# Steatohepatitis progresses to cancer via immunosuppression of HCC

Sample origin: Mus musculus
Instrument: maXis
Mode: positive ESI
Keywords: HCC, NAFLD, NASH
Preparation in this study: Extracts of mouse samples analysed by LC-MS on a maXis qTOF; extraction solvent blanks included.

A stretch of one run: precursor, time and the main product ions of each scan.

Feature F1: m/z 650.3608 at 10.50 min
```
138.0570;25,
186.0758;34,
204.0823;24,
264.2666;17,
278.0532;19,
279.0344;23,
346.2289;21,
365.3039;22,
467.8018;38,
558.2869;23,
569.3288;23,
647.4333;34,
648.4735;28,
650.3605;100
```

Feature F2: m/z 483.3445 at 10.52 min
```
123.0402;2,
203.0647;3,
204.1034;2,
244.1384;2,
295.2393;2,
313.2699;2,
349.4297;2,
407.2082;2,
441.1154;2,
464.2775;2,
465.3391;2,
480.5449;2,
481.3635;33,
483.3433;100
```

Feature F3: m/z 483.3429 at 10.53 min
```
82.0758;4,
133.1017;4,
135.1190;3,
175.1532;2,
207.1004;2,
341.2342;3,
341.3123;3,
359.2472;3,
373.1910;2,
443.2681;3,
455.0993;3,
480.3683;3,
481.3649;49,
483.3438;100
```

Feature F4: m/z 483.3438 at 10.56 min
```
91.0550;3,
184.8674;3,
211.0964;3,
219.1758;2,
262.1478;2,
265.0406;3,
313.2763;4,
341.2366;2,
359.2406;6,
377.2419;3,
467.3452;4,
480.3515;5,
481.3681;40,
483.3430;100
```

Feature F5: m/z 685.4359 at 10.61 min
```
279.2256;4,
284.1327;5,
323.2573;4,
327.2242;4,
343.1457;4,
381.3105;5,
408.3505;4,
612.0397;11,
612.3539;4,
617.6727;6,
659.8253;5,
665.4609;4,
682.5316;4,
685.4303;100
```

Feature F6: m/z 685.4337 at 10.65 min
```
159.0848;5,
215.1371;8,
402.2229;4,
611.3739;9,
611.6885;6,
612.0179;9,
617.3441;6,
618.3362;5,
651.4552;4,
682.4938;6,
683.0881;6,
683.3884;4,
683.4915;6,
685.4370;100
```

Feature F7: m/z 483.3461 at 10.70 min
```
109.1048;5,
167.0002;5,
190.0779;5,
265.1818;7,
303.2569;5,
377.2610;6,
386.2307;5,
443.2621;6,
480.3468;10,
480.5184;5,
481.3063;7,
481.3669;28,
481.4207;5,
483.3470;100
```

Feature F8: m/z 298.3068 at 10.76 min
```
256.2623;100,
257.2644;14,
298.3066;16
```

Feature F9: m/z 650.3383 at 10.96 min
```
138.0549;36,
186.0733;69,
204.0872;33,
236.9866;34,
260.0052;25,
264.2661;87,
265.2486;23,
278.9939;52,
282.2804;32,
366.1405;66,
367.1361;27,
647.3896;24,
647.4810;22,
650.3451;100
```

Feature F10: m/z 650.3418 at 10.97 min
```
186.0754;79,
200.9694;14,
252.2694;16,
254.9983;26,
264.2641;54,
278.9979;30,
282.2812;20,
366.1429;56,
633.5005;14,
641.3381;20,
647.3844;15,
648.3908;17,
648.4523;18,
650.3417;100
```

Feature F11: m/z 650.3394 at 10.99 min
```
144.0641;38,
168.0649;13,
186.0765;60,
204.0844;51,
264.2699;31,
278.0185;15,
278.9984;34,
314.1478;13,
366.1455;41,
367.1361;13,
518.4951;14,
647.4952;22,
648.4498;15,
650.3431;100
```

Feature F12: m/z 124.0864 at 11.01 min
```
123.0730;5,
123.0921;11,
123.1172;2,
123.9616;3,
124.0377;94,
124.0858;100
```

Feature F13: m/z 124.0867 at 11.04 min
```
116.9666;3,
124.0858;100
```

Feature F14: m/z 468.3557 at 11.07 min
```
159.0185;5,
175.1488;4,
186.0601;13,
187.0576;4,
204.0746;5,
209.1522;5,
236.9293;4,
305.2827;8,
367.3430;5,
368.1434;5,
426.3852;3,
465.3577;5,
466.3811;10,
468.3552;100
```

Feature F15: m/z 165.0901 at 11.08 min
```
84.0421;2,
95.0842;3,
109.0961;2,
120.0802;3,
122.0706;3,
124.0902;11,
134.0677;4,
137.0920;7,
146.9118;2,
148.0856;3,
165.0888;100
```

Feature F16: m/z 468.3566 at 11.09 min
```
106.0663;5,
121.0267;5,
165.0948;5,
177.0853;6,
215.0110;4,
219.1721;4,
220.9576;5,
231.2307;6,
241.1450;6,
430.1350;6,
465.2372;6,
465.3836;12,
466.3563;12,
468.3569;100
```

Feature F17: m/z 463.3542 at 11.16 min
```
126.0182;3,
163.0703;2,
165.0927;5,
182.1525;2,
305.7228;4,
313.1516;3,
318.0882;4,
357.3147;3,
424.2561;3,
447.3437;2,
451.3426;2,
460.3382;3,
461.3970;2,
463.3551;100
```

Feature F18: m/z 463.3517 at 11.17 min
```
107.0765;5,
165.0942;2,
166.0926;2,
167.0605;4,
169.0121;3,
186.0661;3,
190.9956;2,
239.0857;3,
262.1387;2,
280.1723;4,
400.1624;2,
437.2994;4,
461.2271;3,
463.3524;100
```

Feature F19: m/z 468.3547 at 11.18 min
```
96.0858;3,
173.1161;3,
203.0406;3,
204.0653;3,
349.2351;3,
380.2352;4,
389.3225;3,
413.2933;3,
429.1916;3,
465.2928;4,
465.3709;22,
466.1356;3,
466.3788;8,
468.3557;100
```

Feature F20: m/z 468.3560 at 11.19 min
```
105.8820;5,
175.0800;5,
186.0632;7,
250.0754;4,
252.1231;4,
305.2798;6,
358.2136;4,
425.1852;6,
448.3795;4,
465.2969;5,
465.3662;22,
466.3718;11,
466.4912;7,
468.3573;100
```

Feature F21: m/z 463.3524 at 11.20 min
```
99.0822;4,
111.1138;4,
165.0874;3,
191.1041;3,
198.9995;3,
235.0893;7,
251.1332;5,
263.1607;4,
297.2696;4,
379.2934;4,
417.3388;4,
423.2600;4,
461.3329;12,
463.3515;100
```

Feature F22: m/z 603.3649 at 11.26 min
```
147.0795;2,
261.0447;2,
294.2442;2,
328.2406;2,
340.1587;2,
366.2786;2,
540.4775;2,
559.3351;2,
583.4686;2,
600.4617;8,
601.3444;4,
601.3683;4,
601.4361;5,
603.3640;100
```

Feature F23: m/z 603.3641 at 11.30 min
```
277.2100;2,
514.3035;2,
515.4372;3,
530.1703;2,
567.3865;2,
583.4835;5,
585.4896;3,
585.5168;3,
599.4637;3,
600.4718;11,
601.3543;2,
601.3997;6,
601.4572;9,
603.3645;100
```

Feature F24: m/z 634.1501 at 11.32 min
```
145.0984;6,
148.0016;8,
224.0691;10,
301.0597;11,
319.2629;7,
337.1566;7,
356.9062;6,
357.0627;7,
373.0904;11,
374.1001;14,
375.1036;9,
631.4193;9,
631.4673;13,
634.1506;100
```

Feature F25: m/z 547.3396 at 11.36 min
```
115.9651;5,
236.1662;5,
241.1452;5,
254.2156;5,
269.1553;5,
377.2773;5,
527.0950;6,
527.3948;5,
544.4066;13,
544.5156;6,
545.3682;10,
545.4230;22,
545.4843;6,
547.3370;100
```

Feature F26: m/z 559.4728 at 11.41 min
```
118.0833;10,
121.1015;11,
145.1041;18,
161.1283;20,
187.1460;9,
204.1415;9,
261.1439;11,
279.2310;10,
314.8164;10,
523.4609;12,
556.4090;14,
557.4041;13,
557.4573;53,
559.4769;100
```

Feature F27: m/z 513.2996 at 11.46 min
```
110.0307;8,
161.1343;7,
173.0938;8,
214.0967;8,
279.0199;7,
283.2605;8,
291.0730;7,
399.1438;8,
413.2621;9,
510.3309;24,
510.8276;7,
510.8751;10,
511.3881;8,
513.2964;100
```

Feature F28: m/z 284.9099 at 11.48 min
```
83.0898;91,
123.1199;58,
146.0982;62,
187.9814;58,
190.8783;56,
194.8963;62,
215.8895;67,
222.8752;60,
230.8695;71,
238.8682;47,
243.8849;64,
261.8983;100,
262.9010;62,
280.9078;51
```

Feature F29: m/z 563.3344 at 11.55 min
```
129.0717;9,
258.1547;10,
264.2688;9,
280.2250;9,
307.2635;9,
525.4473;16,
542.2918;9,
542.4872;12,
543.4716;28,
548.5320;14,
560.4720;26,
560.5244;11,
561.4865;100,
563.3338;86
```

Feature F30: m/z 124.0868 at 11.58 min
```
84.0447;3,
124.0858;100
```

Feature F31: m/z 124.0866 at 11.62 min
```
116.9692;1,
124.0854;100
```

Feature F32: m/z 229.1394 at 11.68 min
```
119.9759;10,
133.9747;10,
155.9762;8,
163.9593;12,
172.9726;12,
186.9803;15,
190.9095;16,
205.9859;18,
229.1395;100
```

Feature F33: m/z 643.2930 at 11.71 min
```
111.1157;7,
232.0942;7,
235.2398;7,
293.2362;7,
294.3179;7,
513.4674;7,
518.4106;8,
523.1945;8,
587.5123;7,
640.4031;15,
640.4643;7,
641.4039;7,
641.4887;15,
643.2969;100
```

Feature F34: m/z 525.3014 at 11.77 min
```
139.1114;6,
233.0579;5,
300.2793;8,
385.8967;8,
397.1428;5,
411.1595;9,
468.2276;6,
469.2554;9,
481.3221;7,
483.2924;9,
522.5966;16,
523.3633;9,
523.6022;11,
525.3000;100
```

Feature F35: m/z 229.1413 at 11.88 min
```
130.0842;11,
146.0744;9,
149.0699;7,
188.9819;9,
190.0899;5,
229.1385;100
```

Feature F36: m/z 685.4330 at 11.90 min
```
86.0989;6,
184.0709;6,
250.7227;5,
277.2110;5,
368.2378;6,
410.7517;5,
521.4546;5,
548.4919;5,
650.4138;6,
669.8202;5,
682.5138;7,
683.4466;8,
683.5327;9,
685.4362;100
```

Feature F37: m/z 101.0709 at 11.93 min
```
83.0829;6,
98.0073;6,
101.0719;100
```

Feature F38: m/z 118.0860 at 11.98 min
```
85.0067;6,
118.0848;100
```

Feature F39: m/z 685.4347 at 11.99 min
```
109.1004;5,
121.0960;5,
137.1344;5,
184.0715;4,
184.0864;5,
200.0350;7,
270.0368;5,
338.1745;5,
414.3362;5,
460.9392;5,
583.4849;5,
589.3597;5,
683.5306;5,
685.4370;100
```

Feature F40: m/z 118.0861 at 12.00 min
```
104.9396;7,
118.0857;100
```

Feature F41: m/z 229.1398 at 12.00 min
```
118.9679;10,
129.9687;5,
131.0850;6,
163.9589;12,
184.8878;8,
190.0981;13,
229.1389;100
```

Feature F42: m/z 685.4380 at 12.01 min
```
173.0892;4,
184.0732;9,
223.1631;5,
315.2333;5,
365.2359;5,
415.3584;5,
474.2856;4,
541.3864;4,
572.0429;5,
658.8118;5,
682.1647;5,
682.9442;6,
683.5327;6,
685.4331;100
```

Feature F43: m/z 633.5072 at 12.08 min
```
95.0871;29,
123.1151;22,
189.1259;16,
205.0246;16,
279.2321;37,
299.0544;18,
445.3147;20,
514.4755;20,
523.4572;27,
541.4595;45,
584.0527;17,
613.6949;16,
631.4758;73,
633.5120;100
```

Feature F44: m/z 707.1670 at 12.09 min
```
223.0596;4,
299.0769;6,
355.0713;5,
356.0651;3,
357.0617;4,
371.0984;5,
372.1013;6,
373.0853;4,
373.1093;5,
374.0944;5,
431.0939;4,
446.1247;5,
705.4589;3,
707.1683;100
```

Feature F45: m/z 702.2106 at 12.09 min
```
223.0626;31,
225.0409;68,
281.0526;20,
285.0042;38,
297.0770;33,
299.0579;80,
355.0707;100,
359.0290;31,
371.0988;52,
372.1065;21,
373.0826;19,
429.0905;39,
430.0815;23,
445.1256;60
```

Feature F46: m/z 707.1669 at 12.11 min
```
225.0426;5,
297.0819;5,
355.0670;5,
356.0690;6,
357.0663;6,
359.0260;8,
371.0954;10,
372.0967;11,
373.0865;6,
430.0914;6,
431.0860;11,
445.1165;5,
705.5213;5,
707.1689;100
```

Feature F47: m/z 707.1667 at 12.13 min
```
184.0740;11,
224.0627;9,
225.0580;5,
285.0038;12,
297.0480;5,
357.0634;17,
371.0941;8,
372.0946;6,
373.1023;8,
431.0846;8,
663.4531;6,
705.4815;9,
705.5202;6,
707.1691;100
```

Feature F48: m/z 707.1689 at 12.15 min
```
224.0575;8,
266.9957;10,
285.0095;15,
293.1930;11,
299.0632;9,
355.0680;11,
356.0811;7,
371.0870;9,
373.0972;26,
447.1138;9,
566.5566;8,
703.5333;11,
705.5511;8,
707.1660;100
```

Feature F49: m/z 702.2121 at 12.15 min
```
223.0635;74,
225.0434;43,
285.0084;33,
299.0571;48,
300.0614;44,
341.0130;27,
355.0663;69,
356.0768;28,
359.0251;63,
360.0310;29,
371.0990;100,
372.0990;40,
445.1143;66,
447.0964;27
```

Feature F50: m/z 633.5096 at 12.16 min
```
173.1338;13,
338.8771;15,
507.4583;15,
541.4595;30,
542.4628;33,
601.4150;17,
615.5034;13,
630.4598;18,
630.4981;24,
631.2675;20,
631.4122;14,
631.4662;26,
631.4972;40,
633.5128;100
```

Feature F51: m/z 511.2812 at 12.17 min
```
123.1134;9,
142.9376;100,
163.1511;7,
168.9776;6,
193.0835;5,
219.1674;6,
226.2188;5,
261.1775;5,
476.4660;5,
493.4428;7,
498.4250;7,
508.5211;7,
509.2696;6,
511.2808;17
```

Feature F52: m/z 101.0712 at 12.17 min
```
89.0008;7,
101.0708;100
```

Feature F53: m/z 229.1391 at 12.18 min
```
91.9810;5,
112.0453;4,
118.9660;9,
131.1057;7,
165.1626;6,
171.0013;6,
184.8557;9,
184.8861;8,
188.0929;5,
190.8954;4,
229.1403;100
```

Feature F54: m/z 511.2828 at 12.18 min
```
142.9380;100,
160.9508;5,
468.2515;5,
469.0771;5,
487.8759;4,
508.4036;5,
508.5564;5,
509.5818;6,
511.2833;13
```

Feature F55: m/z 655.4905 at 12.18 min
```
137.1355;11,
173.1285;8,
184.0715;5,
195.0942;6,
242.8578;11,
284.8599;6,
333.2290;6,
358.9254;6,
381.2052;8,
537.4714;6,
591.3714;8,
599.4119;7,
606.8271;6,
655.4894;100
```

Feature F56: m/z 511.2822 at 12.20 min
```
142.9373;100,
151.0948;5,
155.0029;4,
255.2451;6,
256.2675;6,
257.0895;5,
273.2579;4,
274.1123;5,
283.2628;5,
286.2207;4,
319.2537;5,
339.2845;4,
439.2841;4,
508.5397;8
```

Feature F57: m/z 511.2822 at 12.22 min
```
83.0854;7,
142.9382;100,
144.9357;8,
160.9506;12,
257.2327;11,
319.2790;10,
369.1607;7,
437.8429;7,
450.7051;7,
459.3476;7,
508.4621;8,
508.5473;8,
509.4010;9,
511.2839;38
```

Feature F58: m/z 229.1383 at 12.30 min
```
107.0490;11,
128.0716;6,
130.9642;8,
145.9519;7,
148.0909;5,
163.9642;5,
181.9719;5,
190.0842;5,
196.1285;8,
201.0920;9,
211.1227;7,
229.1414;100
```

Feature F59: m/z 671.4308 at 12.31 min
```
100.0498;3,
135.1138;3,
147.1035;2,
295.2668;2,
305.8710;2,
354.2230;2,
369.3448;3,
389.2852;3,
644.2717;3,
668.1216;3,
668.3881;3,
668.4512;3,
669.4160;14,
671.4288;100
```

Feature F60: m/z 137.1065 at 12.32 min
```
136.0734;11,
136.9680;10,
137.0681;24,
137.1077;100
```

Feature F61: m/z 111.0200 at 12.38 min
```
83.0616;18,
88.0072;100,
96.8572;12,
97.0091;95,
106.0152;54,
107.0111;18
```

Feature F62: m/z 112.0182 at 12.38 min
```
84.0836;16,
88.0055;46,
89.0027;24,
97.0112;37,
98.0097;100,
100.0060;28,
107.0134;17,
109.0194;48,
110.0170;32
```

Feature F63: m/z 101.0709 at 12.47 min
```
88.5051;5,
101.0705;100
```

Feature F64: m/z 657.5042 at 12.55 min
```
186.1234;4,
264.1805;3,
290.8971;3,
307.9619;4,
355.2552;3,
374.2457;3,
385.2783;3,
463.4176;3,
488.4607;4,
545.4778;3,
603.5033;3,
625.4019;3,
655.4801;8,
657.5064;100
```

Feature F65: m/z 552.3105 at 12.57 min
```
84.0435;5,
142.9383;100,
144.9344;4,
172.9744;8,
184.8859;4,
190.9000;5,
244.1037;5,
269.1642;5,
299.2741;5,
511.2823;55,
512.2907;15,
513.2819;9,
529.2897;15,
550.6198;8
```

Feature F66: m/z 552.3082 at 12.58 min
```
115.9254;7,
142.9383;100,
144.9346;7,
160.9495;16,
266.2899;7,
283.2731;8,
511.2777;52,
512.2857;10,
513.2848;7,
529.2936;29,
530.2910;7,
549.3494;11,
550.3360;11,
550.6231;16
```

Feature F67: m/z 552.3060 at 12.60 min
```
84.0441;4,
142.9382;100,
294.1710;5,
309.1313;5,
471.3703;4,
506.2758;4,
511.2864;68,
512.2710;5,
513.2981;10,
513.5021;10,
529.2927;5,
530.3016;11,
549.3979;5,
549.4338;6
```

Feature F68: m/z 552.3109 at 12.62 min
```
142.9398;100,
280.2640;10,
371.1818;6,
454.3134;7,
511.2157;12,
511.2818;73,
512.2800;25,
527.9844;8,
529.2539;8,
529.2991;10,
530.2922;12,
535.4676;6,
549.5073;8,
550.6158;9
```

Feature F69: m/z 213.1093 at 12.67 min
```
130.0820;14,
131.0678;6,
133.9290;8,
169.0903;5,
172.9624;7,
176.1527;8,
213.1132;100
```

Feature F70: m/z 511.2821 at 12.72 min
```
87.9891;6,
139.0765;6,
142.9385;100,
143.9413;6,
144.9315;5,
160.9478;13,
229.2312;5,
242.0313;5,
293.1385;6,
294.1732;5,
508.5371;7,
508.5856;6,
509.2360;5,
511.2825;30
```

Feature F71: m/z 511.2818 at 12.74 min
```
125.1258;7,
127.1102;5,
138.1272;5,
142.9377;100,
144.9402;13,
160.9471;20,
161.1263;6,
164.0446;6,
232.2089;5,
508.3371;5,
508.5398;20,
509.3943;11,
509.5486;5,
511.2802;31
```

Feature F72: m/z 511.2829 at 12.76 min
```
142.9383;100,
144.9365;7,
147.1192;4,
160.9468;11,
265.0509;5,
341.0634;4,
508.5411;11,
509.4083;7,
511.2863;30
```

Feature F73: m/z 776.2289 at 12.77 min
```
223.0632;43,
267.9984;33,
281.0520;40,
299.0635;53,
300.0602;38,
355.0683;71,
356.0690;36,
359.0277;53,
371.0982;100,
372.0914;31,
429.0883;33,
430.0865;39,
447.1158;38,
469.3141;31
```

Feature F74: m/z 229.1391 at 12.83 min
```
119.9738;6,
137.9882;8,
163.0009;7,
163.9635;7,
184.8903;16,
187.1214;7,
188.1247;13,
189.1113;7,
229.1398;100
```

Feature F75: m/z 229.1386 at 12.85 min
```
79.9914;5,
107.0602;9,
145.9549;4,
148.0875;12,
150.0721;9,
186.9754;6,
189.1181;3,
190.0998;5,
201.1022;6,
229.1393;100
```

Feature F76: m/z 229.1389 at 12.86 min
```
189.1121;8,
211.1385;8,
229.1401;100
```

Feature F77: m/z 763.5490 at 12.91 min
```
101.0691;5,
147.0416;6,
175.1325;6,
184.0749;31,
239.9160;5,
317.2065;5,
318.1797;18,
331.2472;7,
435.2657;5,
462.2711;5,
563.3807;5,
718.5175;6,
760.5789;13,
763.5507;100
```

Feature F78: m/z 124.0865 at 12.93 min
```
83.0620;2,
124.0865;100
```

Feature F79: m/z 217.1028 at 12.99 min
```
86.0930;13,
160.0291;9,
171.0166;11,
172.1651;7,
174.9578;10,
195.9285;7,
200.0807;9,
217.1013;100
```

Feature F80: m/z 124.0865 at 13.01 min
```
123.0302;1,
123.0917;13,
123.9621;1,
124.0390;11,
124.0863;100
```

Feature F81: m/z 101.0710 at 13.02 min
```
98.0113;4,
101.0719;100
```

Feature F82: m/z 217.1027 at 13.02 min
```
136.0858;7,
149.0886;12,
176.9517;5,
201.1001;7,
217.1045;100
```

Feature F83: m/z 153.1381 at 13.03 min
```
97.0654;6,
125.1049;5,
127.1249;13,
153.1355;100
```

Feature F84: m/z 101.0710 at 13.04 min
```
88.5078;4,
89.0010;3,
101.0715;100
```

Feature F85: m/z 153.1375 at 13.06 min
```
152.0851;10,
152.1187;7,
153.0611;12,
153.1051;16,
153.1367;100
```

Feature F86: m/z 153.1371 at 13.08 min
```
96.0576;7,
111.0670;11,
133.9269;10,
153.1344;100
```

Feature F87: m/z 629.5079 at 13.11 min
```
371.1060;4,
392.2971;4,
558.4925;7,
611.4891;4,
626.4797;6,
627.4950;100,
629.5053;77
```

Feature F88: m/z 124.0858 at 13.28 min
```
123.0912;16,
123.9634;2,
124.0387;12,
124.0863;100
```

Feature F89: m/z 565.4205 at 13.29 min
```
173.0895;17,
258.1556;23,
264.2680;72,
265.2708;11,
282.2771;18,
330.2466;15,
331.2526;12,
405.3701;10,
526.4963;8,
544.5023;45,
545.5124;19,
550.5118;11,
562.4807;10,
565.4186;100
```

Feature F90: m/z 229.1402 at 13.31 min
```
145.9551;5,
146.9634;13,
183.9727;4,
184.8909;6,
186.9764;25,
229.1418;100
```

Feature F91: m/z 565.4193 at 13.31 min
```
173.0908;23,
258.1588;24,
264.2378;8,
264.2652;49,
265.2698;24,
282.2769;38,
310.3049;35,
330.2502;39,
405.3683;10,
526.4922;8,
544.5098;27,
545.5095;21,
550.5062;12,
565.4224;100
```
